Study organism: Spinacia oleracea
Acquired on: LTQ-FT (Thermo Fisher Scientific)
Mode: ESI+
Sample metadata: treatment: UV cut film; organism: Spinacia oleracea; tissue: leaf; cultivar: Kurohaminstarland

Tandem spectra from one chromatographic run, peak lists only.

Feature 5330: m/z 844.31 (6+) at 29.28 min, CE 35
strong (>30%): 741.91 814.40 877.66 895.25 991.77 1085.54
medium (5-30%): 685.40 903.55 923.44 972.74

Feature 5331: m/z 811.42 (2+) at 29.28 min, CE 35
strong (>30%): 679.72 680.52 736.57
medium (5-30%): 666.00 722.58 737.43 788.08 1164.47 1165.46 1221.45

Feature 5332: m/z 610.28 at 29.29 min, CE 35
strong (>30%): 397.22 448.19
medium (5-30%): 195.15 236.19 365.24 368.16 398.31 436.11 449.21 577.18

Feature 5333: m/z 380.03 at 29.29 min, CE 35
strong (>30%): 311.15 312.02
medium (5-30%): 310.13

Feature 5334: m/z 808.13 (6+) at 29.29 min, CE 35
strong (>30%): 742.02 759.96 840.72 903.50 919.12 1012.45 1013.09
medium (5-30%): 685.38 900.10 1120.54

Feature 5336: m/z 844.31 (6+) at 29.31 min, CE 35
strong (>30%): 741.94 814.38 877.74 895.40 991.69 1085.48
medium (5-30%): 894.74 910.67 951.65 972.53

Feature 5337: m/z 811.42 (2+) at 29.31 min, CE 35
strong (>30%): 680.52 736.58
medium (5-30%): 666.08 679.71 722.60 737.51 788.07 1065.38 1164.47 1165.49

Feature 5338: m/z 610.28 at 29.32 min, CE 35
strong (>30%): 397.17 448.17
medium (5-30%): 195.11 236.13 365.21 368.22 398.19 436.16 449.21 577.22

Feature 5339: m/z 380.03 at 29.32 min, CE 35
strong (>30%): 311.06 311.95
medium (5-30%): 310.01

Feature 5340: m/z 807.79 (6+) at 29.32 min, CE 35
strong (>30%): 759.86 919.00 1012.78
medium (5-30%): 741.67 840.58 846.79 899.93 903.40 1050.60 1120.53

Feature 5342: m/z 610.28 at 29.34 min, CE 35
strong (>30%): 397.21 448.15
medium (5-30%): 195.07 236.16 365.22 368.11 398.26 436.04 449.15 577.21

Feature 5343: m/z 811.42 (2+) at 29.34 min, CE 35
strong (>30%): 679.68 736.58
medium (5-30%): 666.03 680.33 680.97 722.63 737.44 788.45 1164.41 1165.47

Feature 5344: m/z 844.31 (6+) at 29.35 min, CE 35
strong (>30%): 685.37 741.73 814.44 895.12 991.70 1085.53
medium (5-30%): 903.39 910.74 923.45 951.64

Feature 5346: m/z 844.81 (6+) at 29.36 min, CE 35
strong (>30%): 741.98 814.62 877.70 895.08 895.75 991.75 1085.40 1086.03
medium (5-30%): 685.45 1193.32

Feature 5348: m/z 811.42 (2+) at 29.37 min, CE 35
strong (>30%): 680.40 736.56
medium (5-30%): 666.09 679.66 722.62 737.39 788.42 1164.48 1165.46 1221.46

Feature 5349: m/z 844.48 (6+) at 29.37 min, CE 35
strong (>30%): 741.96 814.50 895.33 903.55 991.98 1085.63
medium (5-30%): 685.19 877.80 972.80 1193.19

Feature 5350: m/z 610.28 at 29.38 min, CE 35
strong (>30%): 397.18 448.18
medium (5-30%): 195.05 236.16 365.14 368.15 398.14 436.17 449.22 577.23

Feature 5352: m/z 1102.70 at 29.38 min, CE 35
strong (>30%): 665.21 666.27 1084.49
medium (5-30%): 485.28 486.33 608.30 647.22 648.31 893.30 1044.42

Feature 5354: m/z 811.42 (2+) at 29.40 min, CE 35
strong (>30%): 666.06 680.04 736.23 736.99
medium (5-30%): 680.95 722.64 788.53 1164.47 1165.43 1221.50

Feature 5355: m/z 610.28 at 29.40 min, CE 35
strong (>30%): 397.18 448.20
medium (5-30%): 195.15 236.13 365.25 368.22 398.28 436.19 449.21 577.21

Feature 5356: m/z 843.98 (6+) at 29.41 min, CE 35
strong (>30%): 741.97 814.43 895.38 991.81 1085.62
medium (5-30%): 685.33 877.66 894.74 903.56 972.84

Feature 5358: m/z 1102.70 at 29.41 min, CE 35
strong (>30%): 665.24 666.26 1084.36
medium (5-30%): 485.22 486.20 607.21 647.31 648.36 892.41 1044.42

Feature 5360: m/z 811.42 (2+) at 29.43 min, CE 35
strong (>30%): 680.06 736.60
medium (5-30%): 666.08 680.98 723.08 737.44 788.52 1164.48 1165.47 1221.50

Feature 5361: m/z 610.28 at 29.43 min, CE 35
strong (>30%): 397.21 448.18
medium (5-30%): 195.17 236.13 365.22 368.20 398.26 436.09 449.21 577.19

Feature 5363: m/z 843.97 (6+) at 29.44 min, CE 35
strong (>30%): 741.97 814.43 895.28 903.58 991.84 1085.72
medium (5-30%): 685.35 877.82 910.71 972.62

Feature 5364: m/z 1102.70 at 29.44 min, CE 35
strong (>30%): 665.24 666.23 1044.32 1084.53
medium (5-30%): 485.31 486.25 607.36 608.36 647.24 648.22

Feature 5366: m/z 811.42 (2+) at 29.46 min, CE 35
strong (>30%): 666.02 679.83 680.45 736.20 736.98 1164.47
medium (5-30%): 722.94 788.09 1065.34 1165.48

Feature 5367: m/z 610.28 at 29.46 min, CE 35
strong (>30%): 397.19 448.18
medium (5-30%): 195.18 236.19 365.22 398.22 436.10 449.23 577.24 578.33

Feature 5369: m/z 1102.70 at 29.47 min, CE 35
strong (>30%): 665.22 666.30 1044.30 1084.64
medium (5-30%): 485.25 486.18 607.36 647.20 648.25 893.32

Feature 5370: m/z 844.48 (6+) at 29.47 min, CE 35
strong (>30%): 685.44 741.98 814.50 895.28 991.61 992.24 1085.63
medium (5-30%): 877.73 903.55 973.11

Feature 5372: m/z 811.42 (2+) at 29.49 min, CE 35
strong (>30%): 680.06 736.31 736.94
medium (5-30%): 666.47 722.67 788.12 1164.50 1165.48 1221.50 1222.57

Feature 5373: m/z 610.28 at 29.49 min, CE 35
strong (>30%): 397.20 448.23
medium (5-30%): 195.13 236.13 365.17 368.23 398.20 436.17 449.22 577.24

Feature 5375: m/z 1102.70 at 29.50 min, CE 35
strong (>30%): 665.19 666.30 1044.27 1084.64
medium (5-30%): 485.27 486.30 607.27 608.27 647.24 648.23

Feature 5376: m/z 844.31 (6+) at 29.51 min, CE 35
strong (>30%): 741.75 814.46 895.19 972.82 991.76 1085.54
medium (5-30%): 685.17 877.67 903.50 910.82

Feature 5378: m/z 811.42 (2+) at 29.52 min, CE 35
strong (>30%): 680.03 736.21 736.98
medium (5-30%): 666.49 680.92 722.61 788.46 1164.46 1165.41 1222.47

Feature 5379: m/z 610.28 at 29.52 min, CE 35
strong (>30%): 397.20 448.21
medium (5-30%): 195.12 236.21 365.15 368.27 398.23 436.10 449.19 577.22

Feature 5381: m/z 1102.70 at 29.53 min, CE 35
strong (>30%): 665.14 666.21 1084.52
medium (5-30%): 485.22 486.24 607.10 608.31 647.30 648.28 1044.49

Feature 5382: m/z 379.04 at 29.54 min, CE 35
strong (>30%): 310.02 311.05

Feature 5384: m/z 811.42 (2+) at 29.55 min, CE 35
strong (>30%): 680.07 736.59
medium (5-30%): 666.08 680.93 722.70 737.46 788.12 1164.46 1165.46 1221.48

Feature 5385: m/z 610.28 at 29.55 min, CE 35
strong (>30%): 397.23 448.13
medium (5-30%): 195.16 236.16 365.22 368.20 398.20 436.19 449.27 577.21

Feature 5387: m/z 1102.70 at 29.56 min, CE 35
strong (>30%): 665.22 666.32
medium (5-30%): 485.31 486.28 487.36 607.26 647.33 648.37 1044.44 1084.54

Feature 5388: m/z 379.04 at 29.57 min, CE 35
strong (>30%): 309.97 310.97

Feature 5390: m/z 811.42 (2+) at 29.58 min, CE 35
strong (>30%): 680.42 736.60
medium (5-30%): 666.18 679.81 722.65 737.46 788.11 1164.43 1165.48 1221.49

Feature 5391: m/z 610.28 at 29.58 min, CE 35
strong (>30%): 397.28 448.18
medium (5-30%): 195.12 236.16 365.26 368.25 398.26 436.20 449.18 577.20

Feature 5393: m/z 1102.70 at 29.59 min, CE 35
strong (>30%): 665.20 666.33 1084.53
medium (5-30%): 485.39 486.33 607.35 647.35 648.32 892.31 1044.41

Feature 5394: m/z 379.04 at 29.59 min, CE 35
strong (>30%): 309.97 310.96

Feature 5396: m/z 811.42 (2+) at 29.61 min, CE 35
strong (>30%): 680.06 736.56
medium (5-30%): 666.08 680.99 723.02 737.45 788.47 1164.44 1165.49 1221.48

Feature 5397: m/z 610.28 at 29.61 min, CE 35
strong (>30%): 397.17 448.18
medium (5-30%): 195.08 236.21 365.23 368.22 398.17 436.10 449.20 577.23

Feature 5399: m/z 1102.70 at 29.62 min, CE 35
strong (>30%): 665.17 666.24 1084.54
medium (5-30%): 485.19 486.19 607.33 608.26 647.21 648.34 1044.34

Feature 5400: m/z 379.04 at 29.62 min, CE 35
strong (>30%): 310.00 310.98

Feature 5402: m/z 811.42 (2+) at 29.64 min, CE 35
strong (>30%): 666.06 680.03 736.27 736.98
medium (5-30%): 680.90 722.57 788.45 1164.41 1165.47 1221.46

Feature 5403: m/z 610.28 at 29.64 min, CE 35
strong (>30%): 397.21 448.17
medium (5-30%): 195.12 236.15 365.22 368.25 398.21 436.14 449.21 577.19

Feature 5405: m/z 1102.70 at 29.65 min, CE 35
strong (>30%): 665.24 666.33 1084.65
medium (5-30%): 339.31 485.26 486.23 607.24 647.26 648.31 1044.34

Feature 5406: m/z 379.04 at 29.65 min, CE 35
strong (>30%): 309.94 310.93

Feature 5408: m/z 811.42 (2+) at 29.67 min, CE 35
strong (>30%): 680.08 736.25 736.92
medium (5-30%): 666.06 680.97 723.06 788.51 1164.43 1165.49 1222.45

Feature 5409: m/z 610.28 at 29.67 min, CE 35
strong (>30%): 397.23 448.16
medium (5-30%): 195.09 236.20 365.24 368.10 398.20 436.11 449.25 577.23

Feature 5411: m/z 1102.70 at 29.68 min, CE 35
strong (>30%): 665.18 666.19 1084.55
medium (5-30%): 485.31 486.20 607.27 647.32 648.37 892.40 1044.51

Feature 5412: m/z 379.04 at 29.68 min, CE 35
strong (>30%): 309.97 310.98

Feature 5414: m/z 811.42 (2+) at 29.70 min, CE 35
strong (>30%): 680.10 736.41 737.03
medium (5-30%): 666.43 680.89 722.72 788.36 1164.47 1165.55 1222.67

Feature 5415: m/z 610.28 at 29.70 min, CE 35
strong (>30%): 397.23 448.20
medium (5-30%): 195.20 365.28 368.20 398.22 436.13 449.20 577.21 578.30

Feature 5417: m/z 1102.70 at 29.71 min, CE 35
strong (>30%): 665.28 666.23
medium (5-30%): 485.31 486.24 607.28 647.21 648.27 1044.26 1083.62 1084.56

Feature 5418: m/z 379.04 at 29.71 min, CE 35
strong (>30%): 309.97 310.96

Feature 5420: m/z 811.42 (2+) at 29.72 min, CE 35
strong (>30%): 680.05 736.26 736.94
medium (5-30%): 665.76 666.55 680.89 722.66 788.48 1164.43 1165.49

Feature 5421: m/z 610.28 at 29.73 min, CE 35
strong (>30%): 397.22 448.16
medium (5-30%): 195.08 365.18 368.09 398.30 436.03 449.17 577.26 578.32

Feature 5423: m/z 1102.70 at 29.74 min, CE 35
strong (>30%): 665.20 666.24
medium (5-30%): 339.15 485.32 486.20 647.25 648.34 1044.30 1083.50 1084.50

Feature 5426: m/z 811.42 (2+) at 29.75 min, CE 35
strong (>30%): 666.03 680.05 736.31 737.00
medium (5-30%): 680.92 722.58 788.49 1164.46 1165.43 1221.47

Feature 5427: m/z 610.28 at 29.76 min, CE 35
strong (>30%): 397.21 448.18
medium (5-30%): 195.06 236.23 365.17 368.19 398.20 436.15 449.26 577.19

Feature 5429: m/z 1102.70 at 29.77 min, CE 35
strong (>30%): 665.24 666.20 1084.56
medium (5-30%): 339.16 485.23 486.21 608.29 647.32 648.28 1044.36

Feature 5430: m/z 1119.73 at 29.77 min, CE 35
strong (>30%): 834.87 843.08 1046.39
medium (5-30%): 597.46

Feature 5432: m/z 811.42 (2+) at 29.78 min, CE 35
strong (>30%): 680.04 736.58
medium (5-30%): 666.09 681.00 722.60 737.42 788.09 1164.49 1165.49 1222.52

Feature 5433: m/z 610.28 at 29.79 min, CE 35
strong (>30%): 397.24 448.20
medium (5-30%): 195.15 365.25 368.18 398.23 436.18 449.27 577.20 578.25

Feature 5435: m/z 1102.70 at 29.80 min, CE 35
strong (>30%): 665.19 666.24 1044.44 1084.60
medium (5-30%): 485.28 486.30 487.25 607.18 647.24 648.21

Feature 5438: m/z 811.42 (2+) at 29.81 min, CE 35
strong (>30%): 680.05 736.55
medium (5-30%): 666.09 680.83 722.98 737.42 788.06 1164.44 1165.48 1221.45

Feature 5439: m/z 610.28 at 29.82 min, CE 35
strong (>30%): 397.16 448.22
medium (5-30%): 195.18 236.10 365.24 368.26 398.28 436.19 449.20 577.24

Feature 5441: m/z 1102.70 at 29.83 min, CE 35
strong (>30%): 665.22 666.27 1084.60
medium (5-30%): 339.21 485.16 486.18 607.27 647.33 648.39 1044.37

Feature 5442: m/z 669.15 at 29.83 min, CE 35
strong (>30%): 347.09
medium (5-30%): 269.04 323.02
weak (<5%): 230.13 314.15 331.09 332.19

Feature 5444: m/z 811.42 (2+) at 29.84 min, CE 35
strong (>30%): 679.77 680.40 736.50
medium (5-30%): 666.07 722.62 737.36 788.04 1164.47 1165.49 1221.48

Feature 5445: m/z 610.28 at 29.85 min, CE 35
strong (>30%): 397.22 448.17
medium (5-30%): 195.14 236.10 365.22 368.18 398.25 436.16 449.15 577.22

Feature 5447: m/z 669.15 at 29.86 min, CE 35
strong (>30%): 347.10
medium (5-30%): 323.02
weak (<5%): 230.08 241.15 269.11 305.12 314.19 331.07 332.15

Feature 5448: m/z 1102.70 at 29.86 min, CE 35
strong (>30%): 648.29 665.24 666.34 1084.55
medium (5-30%): 339.16 485.34 486.21 608.39 647.24 1044.34

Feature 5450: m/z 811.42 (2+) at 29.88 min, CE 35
strong (>30%): 679.69 680.47 736.58
medium (5-30%): 666.09 722.58 737.45 788.08 1164.44 1165.47 1221.46

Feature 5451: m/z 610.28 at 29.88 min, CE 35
strong (>30%): 397.22 448.20
medium (5-30%): 195.07 236.22 365.22 368.21 398.31 436.12 449.30 577.22

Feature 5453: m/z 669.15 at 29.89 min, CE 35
strong (>30%): 347.07
medium (5-30%): 269.15 323.02 331.08
weak (<5%): 230.08 314.13 332.04

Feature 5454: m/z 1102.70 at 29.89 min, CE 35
strong (>30%): 665.13 666.19
medium (5-30%): 339.08 485.16 486.21 647.21 648.35 892.37 1044.38 1084.64

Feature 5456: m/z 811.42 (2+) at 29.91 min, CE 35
strong (>30%): 680.40 736.64
medium (5-30%): 666.35 679.72 722.72 737.37 788.15 1164.47 1165.44 1221.51

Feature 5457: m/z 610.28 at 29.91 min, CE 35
strong (>30%): 397.23 448.16
medium (5-30%): 195.11 365.24 368.11 398.29 436.15 449.25 577.21 578.22

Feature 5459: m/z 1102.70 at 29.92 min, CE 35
strong (>30%): 648.30 665.16 666.25 1044.29
medium (5-30%): 485.28 486.17 608.19 647.24 892.43 1084.56

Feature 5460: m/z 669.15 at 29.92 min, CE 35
strong (>30%): 347.09
medium (5-30%): 323.12
weak (<5%): 230.15 269.07 314.14 331.10 332.22

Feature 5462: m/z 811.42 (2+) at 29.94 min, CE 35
strong (>30%): 680.03 736.32 737.01
medium (5-30%): 666.54 680.92 722.59 788.12 1164.42 1165.41 1221.47

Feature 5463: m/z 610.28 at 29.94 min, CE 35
strong (>30%): 397.22 448.20
medium (5-30%): 195.19 236.21 365.21 368.19 398.22 436.14 449.28 577.21

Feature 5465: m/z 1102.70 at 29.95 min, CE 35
strong (>30%): 665.21 666.22 1084.50
medium (5-30%): 485.29 486.19 647.24 648.32 892.28 893.47 1044.43

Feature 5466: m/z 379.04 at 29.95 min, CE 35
strong (>30%): 309.96 310.93

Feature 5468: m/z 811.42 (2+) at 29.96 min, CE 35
strong (>30%): 680.48 736.61
medium (5-30%): 666.49 679.71 722.69 737.51 788.10 1164.49 1165.46 1222.52

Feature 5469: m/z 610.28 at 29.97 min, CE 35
strong (>30%): 397.22 448.17
medium (5-30%): 195.17 236.16 365.16 368.12 398.18 436.13 449.20 577.21

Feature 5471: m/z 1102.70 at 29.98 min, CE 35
strong (>30%): 665.36 666.33 1084.58
medium (5-30%): 485.37 486.35 647.20 648.31 1043.81 1044.55 1083.68

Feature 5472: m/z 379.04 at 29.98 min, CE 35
strong (>30%): 309.96 310.92

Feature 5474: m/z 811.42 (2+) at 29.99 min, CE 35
strong (>30%): 679.73 680.44 736.56
medium (5-30%): 666.09 722.66 737.47 788.10 793.53 1164.47 1165.46

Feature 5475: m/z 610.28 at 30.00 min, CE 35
strong (>30%): 397.22 448.17
medium (5-30%): 195.10 236.26 365.15 368.16 398.29 436.13 449.29 577.21

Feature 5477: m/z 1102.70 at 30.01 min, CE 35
strong (>30%): 665.22 666.23 1084.47
medium (5-30%): 485.29 486.20 487.23 647.23 648.34 893.27 1044.36

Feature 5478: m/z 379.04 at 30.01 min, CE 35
strong (>30%): 309.97 310.95

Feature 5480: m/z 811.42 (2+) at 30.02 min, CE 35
strong (>30%): 680.02 736.52
medium (5-30%): 666.04 680.91 722.60 737.46 788.47 1164.47 1165.47 1221.48

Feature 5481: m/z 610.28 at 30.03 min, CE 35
strong (>30%): 397.23 448.16
medium (5-30%): 195.13 236.17 365.24 368.20 398.25 436.19 449.16 577.19

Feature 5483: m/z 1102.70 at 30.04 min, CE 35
strong (>30%): 665.21 666.29 1084.50
medium (5-30%): 485.30 486.28 608.23 647.27 648.32 989.37 1044.43

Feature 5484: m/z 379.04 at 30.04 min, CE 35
strong (>30%): 309.98 310.97

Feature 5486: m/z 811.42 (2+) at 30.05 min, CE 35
strong (>30%): 680.08 736.57
medium (5-30%): 666.08 680.97 722.59 737.45 788.51 1164.42 1165.44 1221.45

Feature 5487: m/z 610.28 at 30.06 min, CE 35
strong (>30%): 397.18 448.21
medium (5-30%): 195.11 236.13 365.25 368.19 398.23 436.08 449.25 577.22

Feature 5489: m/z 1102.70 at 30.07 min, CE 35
strong (>30%): 665.25 666.32 1084.43
medium (5-30%): 485.29 486.29 647.23 648.31 892.27 893.41 1044.47

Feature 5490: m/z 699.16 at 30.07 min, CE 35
strong (>30%): 347.11
medium (5-30%): 260.08 331.06 352.96
weak (<5%): 289.16 299.02 314.20 332.16 335.01

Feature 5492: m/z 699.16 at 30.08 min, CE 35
strong (>30%): 347.10
medium (5-30%): 260.07 331.06 353.04
weak (<5%): 314.10 332.11

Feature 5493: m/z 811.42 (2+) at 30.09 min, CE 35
strong (>30%): 680.05 736.53
medium (5-30%): 666.04 680.92 722.65 737.39 788.48 1164.41 1165.44 1221.39

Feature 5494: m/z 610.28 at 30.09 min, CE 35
strong (>30%): 397.20 448.19
medium (5-30%): 195.09 365.24 368.23 398.20 436.07 449.17 577.21 578.29

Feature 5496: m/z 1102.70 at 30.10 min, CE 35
strong (>30%): 665.20 666.23 1084.35
medium (5-30%): 485.36 486.25 608.23 647.37 648.39 971.37 1044.41

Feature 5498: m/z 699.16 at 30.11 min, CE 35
strong (>30%): 347.09
medium (5-30%): 260.07 314.06 331.05 352.98
weak (<5%): 299.09 332.20 334.98

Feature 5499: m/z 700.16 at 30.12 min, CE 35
strong (>30%): 347.11 348.11
medium (5-30%): 260.07 331.02 332.00 353.02 354.05
weak (<5%): 261.16 314.03 335.02

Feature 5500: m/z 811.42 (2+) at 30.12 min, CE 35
strong (>30%): 679.78 680.43 736.61
medium (5-30%): 666.03 723.02 737.53 788.14 1164.41 1165.47 1221.50

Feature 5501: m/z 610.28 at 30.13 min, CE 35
strong (>30%): 397.19 448.22
medium (5-30%): 195.11 236.14 365.24 368.22 398.28 436.05 449.27 577.22

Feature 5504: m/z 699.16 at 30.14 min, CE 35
strong (>30%): 347.09
medium (5-30%): 260.17 331.14 353.05
weak (<5%): 289.04 299.12 314.14 332.20 334.94

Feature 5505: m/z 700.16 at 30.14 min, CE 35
strong (>30%): 347.05 348.12
medium (5-30%): 260.08 314.01 331.07 332.11 353.03
weak (<5%): 261.06 335.05 354.11
